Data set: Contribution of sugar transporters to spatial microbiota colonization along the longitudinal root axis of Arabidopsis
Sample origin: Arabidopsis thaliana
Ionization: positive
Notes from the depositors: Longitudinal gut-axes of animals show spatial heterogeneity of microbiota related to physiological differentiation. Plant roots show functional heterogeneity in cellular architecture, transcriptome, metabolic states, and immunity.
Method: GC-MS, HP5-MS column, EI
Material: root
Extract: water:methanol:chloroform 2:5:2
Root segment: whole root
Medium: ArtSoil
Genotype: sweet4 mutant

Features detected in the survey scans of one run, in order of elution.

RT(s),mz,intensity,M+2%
938,142.0,2.0e3,-
938,175.0,1.6e3,-
938,108.0,1.3e3,-
938,232.0,1.4e3,-
938,220.0,1.3e3,-
938,162.0,1.2e3,-
938,331.1,2.7e3,-
942,292.1,5.8e3,-
942,293.1,2.2e3,-
942,333.1,6.4e3,21
942,319.1,4.8e3,-
942,307.1,2.5e3,-
942,320.1,1.9e3,-
942,277.1,1.8e3,-
942,321.1,1.3e3,-
942,305.1,7.0e3,-
943,318.1,1.7e3,-
943,201.1,2.2e3,-
944,234.0,5.2e3,-
944,264.0,3.3e3,-
944,204.1,7.8e3,-
944,206.0,2.7e3,-
944,220.0,2.2e3,-
947,143.0,4.1e3,-
947,144.0,3.1e3,-
947,232.1,2.7e3,-
947,366.1,1.8e3,-
952,200.0,1.4e3,-
952,289.1,1.8e3,-
952,354.1,2.0e3,-
953,156.0,3.6e3,-
953,155.0,2.4e3,-
955,292.1,2.1e3,-
955,333.1,4.5e3,-
956,116.0,4.0e3,-
956,86.0,1.6e3,-
956,101.0,5.0e3,-
956,173.0,3.5e3,-
956,174.0,2.4e3,-
956,100.0,1.1e4,-
956,359.1,5.2e3,-
956,374.2,4.7e3,-
956,99.0,2.0e3,-
957,360.1,2.2e3,-
959,128.0,3.0e3,-
960,87.9,1.5e3,-
960,142.0,3.1e3,-
960,185.0,2.8e3,-
960,172.0,2.8e3,-
960,144.0,2.4e3,-
960,241.0,1.9e3,-
960,141.0,1.6e3,-
960,214.1,1.6e3,-
960,153.0,1.5e3,-
960,234.0,1.5e3,-
960,227.0,1.1e4,-
960,130.0,9.8e3,-
960,257.1,8.3e3,-
960,186.0,7.0e3,-
960,202.0,6.3e3,-
960,233.1,5.0e3,-
960,213.0,4.9e3,-
960,158.0,4.4e3,-
960,171.0,4.4e3,-
960,84.0,4.4e3,-
960,232.1,4.3e3,-
960,115.0,3.8e3,-
960,89.0,3.6e3,-
960,102.0,3.4e3,-
960,188.0,3.1e3,-
960,170.0,2.8e3,-
960,216.1,2.6e3,-
960,156.0,2.4e3,-
960,200.0,2.2e3,-
960,174.0,2.2e3,-
960,114.0,1.9e3,-
960,199.0,1.7e3,-
960,108.0,1.6e3,-
960,383.2,4.2e3,20
960,211.0,1.6e3,-
960,187.0,3.2e3,-
961,85.0,2.1e3,-
961,83.0,2.0e3,-
961,439.2,2.0e3,-
961,95.0,1.3e3,-
961,290.0,1.7e3,-
961,299.0,1.5e3,-
962,437.2,8.9e3,-
962,347.1,2.1e3,-
963,438.2,3.8e3,-
963,292.1,2.0e3,-
963,382.1,1.7e3,-
963,410.1,1.7e3,-
963,90.0,1.4e3,-
963,85.1,1.4e3,-
964,338.1,1.8e3,13
964,209.0,2.9e3,-
964,66.9,2.3e3,-
964,335.1,1.9e3,-
965,351.1,5.1e3,-
965,278.1,2.1e3,-
965,255.0,2.1e3,-
965,376.1,1.5e3,-
965,277.1,6.2e3,-
965,119.0,5.8e3,-
965,215.0,3.0e3,-
965,263.0,2.9e3,-
965,264.0,1.8e3,-
965,262.1,8.6e3,-
965,306.1,6.2e3,-
965,261.1,5.9e3,-
965,91.0,5.5e3,-
965,248.0,4.8e3,-
965,190.0,3.5e3,-
965,466.2,2.1e3,-
965,265.0,1.7e3,-
965,273.1,6.2e3,20
965,334.1,2.8e3,-
965,287.0,2.3e3,-
966,249.1,7.6e3,-
966,246.0,1.7e3,-
966,183.0,1.6e3,-
966,352.1,1.5e3,-
966,229.1,8.2e3,-
966,143.0,7.1e3,-
966,203.1,5.2e3,-
966,345.1,3.8e3,-
966,250.0,2.6e3,-
966,303.1,1.9e3,-
966,331.1,1.1e4,-
966,305.1,1.0e4,-
966,157.0,8.3e3,-
966,221.1,6.8e3,-
966,291.1,4.6e3,-
966,230.1,3.9e3,-
966,145.0,3.7e3,-
966,247.0,2.8e3,-
966,155.0,2.8e3,-
966,318.1,1.8e3,-
966,293.1,1.6e3,-
966,109.0,1.4e3,-
966,206.1,1.1e4,-
966,231.1,8.7e3,-
966,163.0,5.7e3,20
966,332.1,4.4e3,-
966,333.1,3.2e3,-
966,113.0,2.3e3,-
966,175.0,2.1e3,-
966,81.0,2.1e3,-
966,201.0,1.8e3,-
966,453.2,1.8e3,-
966,346.1,1.7e3,-
966,227.0,1.6e3,-
966,251.0,1.6e3,-
966,111.0,1.5e3,-
966,377.1,1.3e3,-
966,242.0,1.3e3,-
966,220.1,7.5e3,-
966,177.0,2.8e3,-
966,222.0,2.2e3,-
966,241.0,2.1e3,-
966,317.1,2.1e3,-
966,151.0,1.8e3,-
966,451.2,2.4e3,-
966,71.1,2.2e3,-
969,289.1,1.7e3,-
969,327.1,1.6e3,-
969,288.1,2.6e3,-
973,245.1,2.0e3,-
974,145.0,1.6e3,-
974,321.1,9.1e3,11
974,101.0,3.0e3,-
974,406.1,1.9e3,-
974,142.0,1.4e3,-
974,507.3,8.7e3,-
974,143.0,7.5e3,22
974,189.0,6.7e3,-
974,441.2,6.3e3,28
974,456.2,5.7e3,24
974,190.1,5.1e3,-
974,230.1,4.6e3,-
974,161.0,4.5e3,-
974,203.0,4.2e3,-
974,135.0,3.9e3,-
974,304.1,3.8e3,-
974,157.0,3.6e3,-
974,215.1,3.0e3,-
974,175.0,2.3e3,-
974,317.1,2.3e3,-
974,382.2,2.2e3,-
974,417.1,1.9e3,-
974,201.0,1.8e3,-
974,159.0,1.7e3,-
974,244.1,1.6e3,-
974,379.1,1.5e3,27
974,407.1,1.4e3,-
974,229.0,1.4e3,-
974,156.0,1.3e3,-
974,279.1,1.3e3,-
974,327.0,1.2e3,-
974,392.1,1.2e3,-
975,393.2,1.2e4,24
975,293.1,9.1e3,16
975,292.1,5.4e3,-
975,243.1,5.3e3,-
975,343.1,5.2e3,-
975,508.2,4.8e3,-
975,177.0,4.0e3,-
975,419.2,4.0e3,25
975,231.1,3.4e3,-
975,509.3,2.7e3,-
975,81.0,2.1e3,-
975,271.0,1.9e3,29
975,345.1,1.8e3,-
975,163.0,1.8e3,-
975,277.1,1.5e3,-
975,383.1,1.3e3,-
975,278.1,1.3e3,-
975,303.1,1.3e3,-
975,331.1,2.0e3,-
976,355.1,4.2e3,-
976,281.0,3.3e3,-
976,357.0,1.4e3,-
976,282.0,1.4e3,-
976,358.1,7.7e3,9
976,233.1,4.7e3,-
977,341.1,2.1e3,-
981,327.2,3.9e3,20
981,145.0,1.7e3,-
983,251.0,1.3e3,-
983,341.0,1.5e3,-
984,361.2,2.9e3,-
986,263.1,1.6e3,-
986,189.0,1.5e3,-
986,103.0,7.7e3,-
986,157.0,3.8e3,-
986,129.0,3.6e3,-
986,218.1,2.8e3,-
986,114.0,1.5e3,-
986,262.1,2.8e3,-
986,229.1,2.6e3,-
986,219.0,1.5e3,-
986,327.3,1.1e4,10
986,217.1,9.1e3,-
986,97.0,2.4e3,-
986,83.1,1.7e3,-
986,84.0,1.7e3,-
988,357.1,1.6e3,-
988,305.1,1.8e3,-
988,291.1,1.7e3,-
989,290.1,4.6e3,-
989,292.0,1.5e3,-
990,316.1,8.1e3,-
990,317.1,3.2e3,-
990,301.1,2.7e3,-
990,202.0,2.9e3,-
990,318.0,1.3e3,-
990,216.0,1.3e3,-
990,230.1,2.2e3,-
990,364.2,1.7e3,-
992,204.1,2.9e3,-
995,203.0,1.4e3,-
995,83.0,1.9e3,-
995,157.1,7.2e3,-
995,139.1,3.3e3,24
995,111.0,1.9e3,-
995,125.0,1.4e3,-
996,155.1,2.5e3,-
996,229.1,2.2e3,-
996,108.0,1.6e3,-
998,319.1,6.7e3,19
998,205.1,4.2e3,-
1001,221.0,3.3e3,23
1001,295.1,1.7e3,-
1002,247.1,1.9e3,-
1002,125.0,1.6e3,-
1002,201.1,1.4e3,-
1002,215.0,1.4e3,-
1002,213.0,1.3e3,-
1002,157.1,9.1e3,10
1002,97.1,4.6e3,-
1002,155.1,4.4e3,-
1002,139.1,4.3e3,-
1002,111.1,3.0e3,-
1002,229.1,3.0e3,-
1002,143.0,2.0e3,-
1002,231.1,1.9e3,-
1002,156.0,1.4e3,-
1002,83.1,3.4e3,-
1002,113.0,2.0e3,-
1002,108.0,1.6e3,-
1003,324.1,1.9e3,16
1005,218.0,2.4e3,-
1007,221.0,2.5e3,-
1011,157.1,8.4e3,-
1011,68.0,5.3e3,-
1011,110.0,4.3e3,-
1011,121.1,4.3e3,-
1011,229.1,3.6e3,-
1011,139.1,2.8e3,-
1011,124.1,1.9e3,-
1011,201.0,1.9e3,-
1011,118.0,1.9e3,-
1011,152.1,1.8e3,-
1011,156.0,1.3e3,-
1012,81.1,1.1e4,-
1012,67.0,1.0e4,-
1012,145.0,8.1e3,-
1012,96.1,7.7e3,-
1012,262.2,7.6e3,-
1012,109.1,6.9e3,-
1012,97.1,6.5e3,-
1012,82.0,5.8e3,-
1012,83.1,5.4e3,-
1012,178.1,4.4e3,-
1012,94.1,4.1e3,-
1012,155.0,3.8e3,-
1012,220.2,3.8e3,-
1012,136.1,3.5e3,-
1012,123.1,3.3e3,-
1012,122.1,3.1e3,-
1012,164.1,3.0e3,-
1012,111.0,2.8e3,-
1012,137.1,2.5e3,-
1012,409.1,2.4e3,18
1012,179.1,1.9e3,-
1012,138.1,1.9e3,-
1012,213.1,1.7e3,-
1012,125.0,1.5e3,-
1012,234.1,1.4e3,-
1012,231.0,1.4e3,-
1012,150.1,5.9e3,-
1012,177.0,2.1e3,-
1012,151.0,1.9e3,-
1013,222.1,1.8e3,-
1013,185.0,2.0e3,-
1014,339.3,8.6e3,-
1014,84.0,3.1e3,-
1014,314.3,1.0e4,10
1014,160.0,2.0e3,-
1015,337.2,4.8e3,-
1015,262.2,3.2e3,-
1015,163.1,2.5e3,-
1015,159.0,2.1e3,-
1015,178.1,1.7e3,-
1015,95.1,1.2e4,-
1015,93.0,8.4e3,-
1015,108.1,7.7e3,-
1015,107.0,6.8e3,-
1015,80.0,6.4e3,-
1015,135.1,6.0e3,-
1015,91.0,5.7e3,-
1015,121.1,5.6e3,-
1015,94.0,5.3e3,-
1015,136.1,3.5e3,-
1015,122.1,3.4e3,-
1015,173.1,2.8e3,-
1015,164.1,2.4e3,-
1015,92.0,1.7e3,-
1015,243.0,1.5e3,-
1015,263.1,1.3e3,-
1015,335.2,4.8e3,-
1015,161.1,2.0e3,-
1015,120.0,1.8e3,-
1015,187.0,1.7e3,-
1015,227.0,1.3e3,-
1015,129.0,1.1e4,-
1015,357.0,1.9e3,-
1016,339.3,1.0e4,12
1016,98.0,2.8e3,-
1016,264.2,2.3e3,-
1016,222.2,2.0e3,-
1016,180.1,1.4e3,-
1016,166.1,1.3e3,-
1016,199.1,2.5e3,-
1017,262.1,4.2e3,-
1017,337.2,4.1e3,-
1017,231.0,1.3e3,-
1018,217.1,9.6e3,-
1018,221.0,2.3e3,-
1018,219.0,1.7e3,-
1018,202.0,1.5e3,-
1018,395.2,1.4e3,-
1018,305.1,3.1e3,-
1018,189.0,2.9e3,-
1018,393.1,2.2e3,-
1018,336.1,1.9e3,-
1018,113.9,1.6e3,-
1018,365.1,1.4e3,-
1018,263.1,1.4e3,-
1018,170.0,1.3e3,-
1018,364.1,3.5e3,-
1018,218.1,2.8e3,-
1018,394.2,2.8e3,-
1018,172.0,1.9e3,-
1018,277.1,1.6e3,-
1019,357.2,8.8e3,15
1023,167.1,2.4e3,-
1023,312.2,2.1e3,-
1023,90.0,1.8e3,-
